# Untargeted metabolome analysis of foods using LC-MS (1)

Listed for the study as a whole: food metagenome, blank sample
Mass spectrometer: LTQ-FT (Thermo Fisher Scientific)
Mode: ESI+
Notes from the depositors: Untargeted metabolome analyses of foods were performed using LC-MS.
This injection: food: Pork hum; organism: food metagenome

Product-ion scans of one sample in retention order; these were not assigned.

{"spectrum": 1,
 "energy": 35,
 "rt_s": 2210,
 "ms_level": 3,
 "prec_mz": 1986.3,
 "m_z": [1907.5, 1912.7, 1917.8, 1945.1, 1953.0, 1954.6, 1961.5, 1973.9, 1977.1, 1983.7],
 "i": [28, 61, 23, 100, 32, 63, 32, 16, 16, 15]}

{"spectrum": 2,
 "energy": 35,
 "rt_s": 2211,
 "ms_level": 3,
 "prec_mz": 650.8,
 "m_z": [506.9, 549.9, 550.7, 573.8, 582.9, 583.6, 611.2, 620.8, 638.8, 642.3],
 "i": [10, 16, 10, 7, 73, 34, 6, 100, 9, 13]}

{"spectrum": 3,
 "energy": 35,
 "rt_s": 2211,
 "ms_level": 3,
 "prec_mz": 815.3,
 "m_z": [739.8, 753.1, 766.3, 771.2, 778.1, 783.5, 792.2, 797.2, 800.1, 803.4],
 "i": [24, 25, 25, 39, 71, 35, 26, 24, 23, 100]}

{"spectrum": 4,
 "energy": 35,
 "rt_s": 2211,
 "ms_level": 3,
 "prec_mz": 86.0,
 "m_z": [69.1],
 "i": [100]}

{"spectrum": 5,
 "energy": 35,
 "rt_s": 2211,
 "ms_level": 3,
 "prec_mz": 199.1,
 "m_z": [86.0],
 "i": [100]}

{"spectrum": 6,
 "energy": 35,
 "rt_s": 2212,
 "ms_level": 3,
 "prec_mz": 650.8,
 "m_z": [497.5, 506.9, 549.9, 573.9, 583.0, 583.9, 614.9, 620.8, 637.8, 642.0],
 "i": [10, 11, 17, 7, 100, 6, 11, 92, 12, 6]}

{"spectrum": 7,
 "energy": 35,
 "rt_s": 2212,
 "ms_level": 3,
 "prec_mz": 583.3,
 "m_z": [431.7, 454.4, 519.4, 541.1, 550.0, 550.8, 555.1, 567.8, 572.0, 573.7],
 "i": [45, 48, 94, 44, 67, 67, 76, 40, 80, 100]}

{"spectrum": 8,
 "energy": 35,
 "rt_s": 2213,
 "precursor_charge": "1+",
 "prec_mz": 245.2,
 "m_z": [86.0, 132.0, 199.2, 227.1],
 "i": [100, 8, 23, 30]}

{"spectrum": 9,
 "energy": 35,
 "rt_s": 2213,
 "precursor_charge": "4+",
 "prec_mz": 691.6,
 "m_z": [583.0, 620.6, 646.4, 650.6, 658.6, 777.4, 815.2, 867.1, 1894.4, 1990.2],
 "i": [18, 42, 17, 100, 11, 20, 30, 34, 15, 13]}

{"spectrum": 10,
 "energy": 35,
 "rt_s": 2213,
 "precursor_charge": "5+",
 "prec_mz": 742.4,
 "m_z": [695.3, 699.0, 860.9, 873.5, 1899.4, 1983.7, 1989.4],
 "i": [5, 100, 4, 58, 3, 11, 4]}

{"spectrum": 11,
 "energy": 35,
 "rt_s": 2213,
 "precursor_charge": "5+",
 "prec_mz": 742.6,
 "m_z": [565.2, 695.5, 699.1, 860.8, 869.0, 873.5, 1970.8, 1977.3, 1997.8],
 "i": [4, 6, 100, 4, 5, 54, 8, 5, 4]}

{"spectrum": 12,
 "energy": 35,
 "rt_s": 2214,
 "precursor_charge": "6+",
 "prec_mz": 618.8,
 "m_z": [579.8, 582.7, 699.0, 1934.1, 1954.4, 1994.1, 1997.3],
 "i": [3, 80, 100, 5, 3, 7, 3]}
